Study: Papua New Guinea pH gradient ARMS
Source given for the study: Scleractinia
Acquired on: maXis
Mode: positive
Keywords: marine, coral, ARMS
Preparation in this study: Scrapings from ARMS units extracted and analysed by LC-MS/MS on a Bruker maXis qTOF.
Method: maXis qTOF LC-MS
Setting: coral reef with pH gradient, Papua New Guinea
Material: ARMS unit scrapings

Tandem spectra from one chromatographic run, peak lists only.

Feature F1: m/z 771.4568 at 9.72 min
> 158.966;38
> 184.069;9
> 226.952;100
> 227.032;9
> 227.957;10
> 243.101;9
> 270.977;10
> 294.934;42
> 295.936;11
> 307.238;15
> 329.171;10
> 335.218;9
> 351.214;9
> 362.926;88
> 365.195;10
> 365.271;9
> 389.203;9
> 392.327;9
> 393.230;9
> 399.204;11
> 430.834;9
> 430.915;71
> 431.918;16
> 433.913;10
> 440.851;10
> 491.265;16
> 500.945;9
> 589.326;11
> 596.454;11
> 632.668;13
> 661.405;9
> 666.857;10
> 702.852;9
> 750.758;9
> 768.591;9
> 769.948;12

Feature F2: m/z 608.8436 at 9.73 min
> 129.988;15
> 135.123;9
> 158.965;8
> 181.087;7
> 184.123;8
> 200.206;8
> 200.952;100
> 202.965;8
> 225.077;12
> 226.077;8
> 226.951;19
> 234.164;9
> 242.924;8
> 253.141;8
> 265.960;16
> 268.210;8
> 268.938;9
> 270.990;7
> 318.208;7
> 336.931;7
> 352.237;10
> 378.918;11
> 379.926;13
> 388.861;9
> 388.948;8
> 404.906;8
> 408.261;12
> 409.283;12
> 433.266;7
> 475.369;7
> 476.333;8
> 479.248;11
> 593.425;9
> 605.398;21
> 605.783;9
> 606.402;15

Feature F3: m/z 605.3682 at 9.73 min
> 90.981;15
> 106.946;15
> 139.119;13
> 158.961;16
> 200.952;50
> 226.950;32
> 235.124;16
> 242.921;13
> 262.014;18
> 264.931;15
> 265.963;24
> 266.970;19
> 268.927;15
> 299.264;15
> 313.282;12
> 330.888;13
> 335.185;15
> 336.924;100
> 349.229;14
> 362.922;14
> 384.916;21
> 399.892;19
> 401.174;15
> 401.944;19
> 404.913;58
> 445.199;13
> 456.222;14
> 465.244;12
> 472.911;14
> 523.332;14
> 530.853;17
> 535.324;46
> 569.323;12
> 577.787;14
> 603.099;13
> 603.375;47

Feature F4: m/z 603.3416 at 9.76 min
> 130.993;11
> 158.964;36
> 179.068;23
> 189.123;15
> 194.106;13
> 197.974;14
> 207.073;28
> 208.939;11
> 216.020;11
> 225.071;22
> 226.952;100
> 227.953;12
> 228.949;14
> 243.150;12
> 243.948;17
> 265.960;22
> 274.227;14
> 285.217;12
> 286.061;12
> 319.220;12
> 326.885;12
> 333.947;11
> 340.224;15
> 362.921;45
> 430.912;12
> 433.247;12
> 438.205;17
> 442.285;14
> 493.278;19
> 511.311;14
> 535.332;30
> 537.319;11
> 545.389;17
> 570.862;14
> 599.675;14
> 601.577;14

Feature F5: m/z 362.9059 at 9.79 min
> 90.977;23
> 119.089;15
> 158.963;100
> 158.989;13
> 159.966;16
> 226.956;13
> 227.951;7
> 230.054;11
> 231.063;13
> 232.135;5
> 255.204;9
> 284.302;9
> 315.159;12

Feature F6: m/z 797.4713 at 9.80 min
> 129.986;53
> 158.966;52
> 212.029;57
> 214.179;84
> 226.955;100
> 239.940;62
> 320.855;47
> 347.199;58
> 351.066;65
> 361.274;48
> 401.064;47
> 411.215;66
> 420.892;93
> 430.915;52
> 431.926;53
> 432.274;44
> 447.909;53
> 487.949;58
> 488.952;47
> 495.291;58
> 495.438;60
> 507.264;45
> 519.298;50
> 520.290;45
> 547.234;49
> 557.895;45
> 660.844;44
> 682.807;53
> 690.876;50
> 692.860;45
> 702.875;62
> 737.551;50
> 771.624;49
> 777.512;65
> 793.610;50
> 795.565;81

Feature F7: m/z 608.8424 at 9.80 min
> 135.081;18
> 158.965;27
> 175.143;14
> 197.972;14
> 200.953;100
> 201.956;31
> 202.949;13
> 205.122;16
> 208.077;19
> 225.085;12
> 226.073;19
> 226.953;45
> 242.943;12
> 243.934;14
> 253.871;12
> 261.174;14
> 265.967;15
> 266.973;15
> 268.944;18
> 275.204;15
> 286.143;13
> 293.157;16
> 312.906;18
> 317.215;17
> 336.923;95
> 339.162;13
> 362.929;14
> 407.137;12
> 475.349;12
> 493.376;12
> 494.274;13
> 543.427;16
> 561.360;14
> 569.451;22
> 605.399;24
> 606.417;42

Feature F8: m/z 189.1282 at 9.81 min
> 100.961;14
> 107.062;17
> 118.068;19
> 118.969;10
> 120.083;37
> 121.075;5
> 134.096;100
> 143.077;24
> 147.099;16
> 148.874;11
> 149.119;67
> 150.120;7
> 159.091;12
> 160.113;22
> 172.107;21
> 173.105;13
> 173.124;18
> 174.126;20
> 175.126;11
> 175.146;5

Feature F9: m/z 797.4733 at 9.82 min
> 107.972;29
> 158.962;26
> 181.122;26
> 200.957;28
> 226.951;76
> 237.107;26
> 239.969;26
> 325.015;24
> 334.130;25
> 347.199;32
> 362.919;38
> 382.321;23
> 390.871;22
> 392.249;23
> 404.905;27
> 409.313;25
> 420.872;25
> 430.909;22
> 441.308;33
> 466.536;25
> 491.332;31
> 493.270;35
> 494.292;28
> 495.286;22
> 519.331;22
> 527.920;29
> 545.312;100
> 546.314;28
> 547.309;31
> 566.910;25
> 650.882;26
> 742.354;33
> 749.562;27
> 761.866;24
> 761.992;26
> 795.378;30

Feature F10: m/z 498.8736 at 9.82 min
> 90.979;16
> 158.154;2
> 158.939;5
> 158.964;100
> 159.031;2
> 159.972;6
> 161.015;6
> 162.940;7
> 213.204;9
> 226.952;71
> 227.090;3
> 227.957;14
> 228.963;8
> 235.128;6
> 260.240;4
> 292.153;4
> 300.916;5
> 313.216;8
> 333.977;6
> 341.306;9
> 405.284;6
> 435.333;6
> 440.347;6
> 455.319;5
> 457.342;5
> 461.814;7
> 473.351;6
> 496.352;7
> 496.533;5
> 496.826;6
> 497.203;5

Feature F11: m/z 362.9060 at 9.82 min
> 90.976;13
> 107.083;12
> 109.104;14
> 157.105;13
> 158.965;100
> 159.122;12
> 161.129;11
> 170.123;17
> 175.054;16
> 179.146;13
> 226.956;22
> 227.114;6
> 227.888;6
> 230.063;9
> 240.055;15
> 242.048;13
> 293.137;13
> 347.173;12
> 360.269;13
> 361.150;16

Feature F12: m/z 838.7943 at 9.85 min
> 148.959;6
> 158.964;10
> 219.100;5
> 226.953;50
> 249.153;6
> 294.942;14
> 295.942;8
> 306.930;5
> 362.930;45
> 365.140;6
> 394.294;6
> 396.407;6
> 414.937;6
> 430.052;5
> 430.916;100
> 431.918;6
> 432.937;7
> 445.370;6
> 447.911;6
> 449.208;6
> 498.899;29
> 499.884;10
> 499.915;7
> 500.905;6
> 524.857;5
> 541.881;5
> 555.225;6
> 566.898;17
> 566.942;5
> 606.301;5
> 613.491;8
> 635.292;5
> 702.841;6
> 703.880;6
> 773.231;6
> 777.542;5

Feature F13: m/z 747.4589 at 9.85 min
> 158.962;22
> 164.920;23
> 184.073;21
> 200.951;36
> 201.954;21
> 218.912;22
> 226.951;58
> 243.944;35
> 310.931;18
> 314.200;18
> 336.927;100
> 362.929;18
> 397.248;20
> 404.910;30
> 405.922;25
> 430.915;24
> 434.911;25
> 435.330;26
> 447.312;21
> 469.275;32
> 469.312;19
> 470.291;18
> 472.911;18
> 474.912;25
> 493.278;31
> 519.270;24
> 526.837;21
> 530.833;18
> 540.913;19
> 553.524;22
> 584.454;19
> 612.329;22
> 614.858;33
> 661.460;18
> 744.369;19
> 745.683;22

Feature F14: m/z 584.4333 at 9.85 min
> 107.970;43
> 129.982;27
> 157.100;39
> 158.961;100
> 174.949;35
> 175.951;28
> 198.121;44
> 199.156;27
> 200.948;39
> 209.087;37
> 221.156;28
> 224.137;75
> 226.954;91
> 227.970;30
> 242.141;28
> 242.947;32
> 243.943;67
> 255.227;31
> 284.933;32
> 289.185;25
> 311.918;29
> 325.095;36
> 332.260;31
> 362.934;33
> 377.987;32
> 384.285;35
> 405.281;43
> 420.836;29
> 495.289;27
> 519.360;41
> 547.557;29
> 581.427;31
> 582.277;27
> 582.390;35
> 582.584;38
> 582.897;46

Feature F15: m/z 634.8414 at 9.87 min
> 107.964;4
> 151.156;3
> 158.965;36
> 159.962;4
> 202.180;6
> 226.889;3
> 226.952;100
> 227.816;3
> 227.953;3
> 228.956;6
> 231.941;3
> 256.988;3
> 265.960;3
> 294.861;3
> 294.940;7
> 296.866;3
> 307.166;4
> 335.186;3
> 362.926;14
> 363.928;3
> 368.207;3
> 393.353;3
> 427.245;3
> 430.918;4
> 431.352;4
> 432.924;3
> 438.195;4
> 477.278;3
> 542.890;3
> 545.336;3
> 561.408;3
> 569.320;3
> 569.459;4
> 594.397;3
> 632.330;3
> 632.417;3

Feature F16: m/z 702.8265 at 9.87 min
> 88.010;4
> 158.964;6
> 176.106;3
> 189.113;4
> 193.088;4
> 194.115;3
> 200.948;3
> 226.951;100
> 227.954;3
> 242.922;3
> 280.236;3
> 294.940;9
> 295.972;3
> 311.001;3
> 336.933;4
> 340.134;3
> 351.928;3
> 359.899;3
> 362.929;15
> 370.885;3
> 398.835;3
> 399.249;3
> 404.911;3
> 412.277;3
> 427.887;3
> 429.329;3
> 430.916;11
> 432.924;3
> 437.262;3
> 450.081;3
> 450.854;4
> 498.911;4
> 504.794;4
> 540.902;2
> 615.335;4
> 700.473;5

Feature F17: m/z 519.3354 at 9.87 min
> 129.986;13
> 158.964;14
> 193.091;18
> 200.948;17
> 226.954;50
> 229.013;12
> 245.946;13
> 247.215;16
> 249.913;16
> 268.944;13
> 274.254;31
> 277.106;16
> 278.101;22
> 295.121;17
> 298.914;12
> 313.085;17
> 336.251;13
> 347.206;21
> 349.163;11
> 384.285;19
> 385.182;18
> 393.192;23
> 403.293;22
> 407.235;100
> 408.244;18
> 409.256;17
> 418.373;17
> 462.361;11
> 475.358;13
> 485.272;19
> 499.286;13
> 502.351;13
> 516.513;16
> 517.287;27
> 517.375;15
> 517.450;15

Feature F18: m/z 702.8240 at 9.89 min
> 90.986;4
> 104.109;4
> 136.110;3
> 158.963;19
> 173.095;3
> 200.945;3
> 216.920;4
> 226.952;100
> 227.951;3
> 228.957;3
> 259.033;3
> 265.271;3
> 289.156;3
> 294.942;12
> 295.947;4
> 296.955;3
> 325.150;3
> 339.179;3
> 359.877;3
> 362.925;21
> 362.981;3
> 390.877;3
> 410.246;3
> 430.914;7
> 431.907;3
> 432.860;3
> 434.896;3
> 437.302;3
> 498.913;7
> 515.896;3
> 525.834;3
> 566.868;4
> 635.153;3
> 648.777;3
> 699.616;3
> 700.480;4

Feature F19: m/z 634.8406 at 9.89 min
> 90.975;4
> 123.122;4
> 158.069;3
> 158.966;25
> 159.973;2
> 184.885;3
> 193.082;2
> 196.133;3
> 226.951;100
> 227.951;7
> 228.948;3
> 294.870;3
> 294.937;7
> 296.937;3
> 297.212;3
> 307.262;4
> 312.947;3
> 336.917;3
> 339.960;3
> 352.939;4
> 362.925;15
> 399.287;3
> 403.302;3
> 430.912;5
> 431.301;3
> 517.403;3
> 565.454;2
> 566.434;3
> 569.151;2
> 569.332;3
> 570.838;3
> 602.325;3
> 619.387;3
> 632.412;3
> 632.487;3
> 632.542;2

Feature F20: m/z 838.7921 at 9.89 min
> 129.055;7
> 200.965;7
> 226.951;51
> 226.999;6
> 235.094;7
> 265.956;5
> 294.931;14
> 295.942;5
> 336.926;14
> 354.901;6
> 362.925;100
> 363.937;11
> 364.944;7
> 417.208;6
> 422.882;6
> 430.914;53
> 431.963;8
> 444.922;5
> 455.313;6
> 482.333;6
> 498.904;39
> 507.285;8
> 522.322;6
> 539.249;6
> 565.307;6
> 566.886;12
> 566.965;5
> 631.812;6
> 633.339;5
> 635.910;7
> 641.448;6
> 693.869;7
> 702.852;8
> 706.138;5
> 719.885;6
> 835.661;6

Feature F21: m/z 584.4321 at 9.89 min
> 107.968;22
> 157.104;28
> 158.967;40
> 173.079;32
> 174.938;26
> 175.952;25
> 175.979;20
> 215.164;27
> 224.147;27
> 226.949;100
> 227.957;24
> 242.924;38
> 243.938;49
> 244.988;22
> 258.905;26
> 265.957;25
> 281.141;23
> 293.167;36
> 311.196;25
> 315.194;25
> 322.146;32
> 326.303;22
> 336.927;29
> 401.924;21
> 404.910;22
> 405.916;24
> 446.333;22
> 465.218;20
> 514.343;28
> 519.247;25
> 519.355;40
> 525.373;27
> 547.474;20
> 548.844;24
> 581.417;29
> 582.499;20

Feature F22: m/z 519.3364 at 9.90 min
> 151.113;22
> 158.963;14
> 200.949;63
> 219.217;20
> 226.945;16
> 226.963;19
> 228.260;10
> 249.912;20
> 263.143;16
> 268.845;12
> 278.106;11
> 284.143;13
> 295.119;15
> 299.181;10
> 301.215;12
> 313.218;18
> 336.923;13
> 337.850;11
> 367.233;8
> 375.401;9
> 381.297;11
> 407.235;100
> 408.241;16
> 417.257;13
> 422.706;8
> 445.165;7
> 449.438;12
> 453.119;11
> 461.302;9
> 489.219;11
> 517.285;15
> 517.365;20
> 517.444;15

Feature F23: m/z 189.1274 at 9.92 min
> 106.920;5
> 108.907;8
> 133.072;8
> 133.955;7
> 134.008;6
> 134.097;100
> 148.109;8
> 149.118;39
> 150.124;10
> 151.126;10
> 158.097;9
> 159.104;9
> 160.100;9
> 173.116;8
> 174.102;9

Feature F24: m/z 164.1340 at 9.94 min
> 91.055;11
> 93.075;10
> 94.065;12
> 106.064;11
> 107.072;12
> 119.972;12
> 120.084;22
> 121.089;13
> 131.071;12
> 134.097;100
> 135.105;73
> 135.133;4
> 136.048;6
> 136.106;14
> 136.892;5
> 136.997;5
> 137.113;14
> 146.078;15
> 146.097;21
> 147.097;10
> 148.114;16
> 149.083;11
> 149.121;97
> 149.886;5
> 150.091;9
> 150.128;18
> 162.111;14

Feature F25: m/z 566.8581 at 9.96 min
> 90.977;4
> 109.102;4
> 119.088;4
> 121.104;3
> 122.924;3
> 133.095;5
> 142.939;7
> 145.104;4
> 158.963;34
> 159.961;3
> 171.119;3
> 179.103;4
> 188.153;4
> 207.139;4
> 225.264;3
> 226.952;100
> 227.956;7
> 228.956;4
> 261.237;4
> 263.176;3
> 291.188;3
> 294.936;11
> 295.236;3
> 296.294;3
> 299.278;3
> 303.154;4
> 312.321;4
> 321.287;3
> 345.232;3
> 362.934;6
> 429.320;3
> 458.249;3
> 497.313;5
> 509.414;3
> 529.525;4
> 564.401;3

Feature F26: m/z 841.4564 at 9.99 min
> 158.970;10
> 226.951;52
> 238.043;8
> 251.127;8
> 265.961;7
> 294.938;24
> 333.956;7
> 348.306;8
> 360.172;7
> 362.930;23
> 362.997;10
> 363.936;10
> 365.932;9
> 393.291;9
> 399.182;7
> 420.902;9
> 423.318;7
> 430.915;91
> 431.366;8
> 498.903;30
> 516.243;11
> 566.903;16
> 572.293;7
> 633.363;7
> 634.816;8
> 634.885;10
> 660.831;7
> 705.445;8
> 758.630;8
> 773.518;100
> 774.521;43
> 775.531;12
> 776.580;7
> 784.478;8
> 838.622;9
> 838.836;7

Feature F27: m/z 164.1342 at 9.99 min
> 93.072;8
> 94.071;12
> 103.050;9
> 105.054;11
> 106.900;3
> 108.078;8
> 120.081;22
> 121.090;16
> 121.124;3
> 122.101;8
> 123.097;8
> 124.994;6
> 134.098;78
> 135.104;100
> 136.106;16
> 146.073;8
> 148.114;38
> 149.083;9
> 149.123;17
> 160.118;11
> 162.106;7

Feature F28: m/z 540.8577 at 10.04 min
> 123.120;8
> 130.000;7
> 135.003;10
> 158.965;17
> 174.940;10
> 174.959;9
> 184.888;6
> 200.952;100
> 201.962;4
> 203.191;7
> 205.073;6
> 226.951;29
> 227.957;7
> 243.946;9
> 265.952;7
> 268.938;12
> 270.038;7
> 270.974;7
> 282.271;6
> 295.896;7
> 298.927;6
> 308.897;5
> 333.275;5
> 336.929;9
> 337.064;5
> 349.225;8
> 362.909;8
> 388.759;7
> 392.350;7
> 455.203;8
> 469.318;9
> 479.274;7
> 497.277;6
> 498.423;7
> 507.833;6
> 539.055;4

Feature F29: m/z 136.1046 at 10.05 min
> 93.053;5
> 94.063;5
> 103.057;5
> 104.062;4
> 105.055;5
> 106.065;27
> 107.071;10
> 108.048;5
> 108.077;4
> 119.074;4
> 120.080;28
> 121.088;100
> 122.092;13
> 124.078;4
> 134.097;24

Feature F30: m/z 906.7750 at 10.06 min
> 158.967;22
> 226.951;33
> 227.965;9
> 294.939;19
> 347.182;11
> 362.929;53
> 363.928;14
> 364.922;13
> 404.896;10
> 413.273;12
> 420.889;11
> 427.904;12
> 430.912;100
> 431.922;13
> 437.313;13
> 446.361;11
> 447.904;11
> 464.865;13
> 470.913;11
> 472.906;21
> 489.415;13
> 498.896;43
> 534.369;11
> 566.892;32
> 621.884;10
> 634.872;14
> 637.867;11
> 643.155;11
> 670.250;12
> 676.867;16
> 702.860;22
> 709.815;14
> 744.845;15
> 773.517;14
> 798.524;10
> 872.748;13
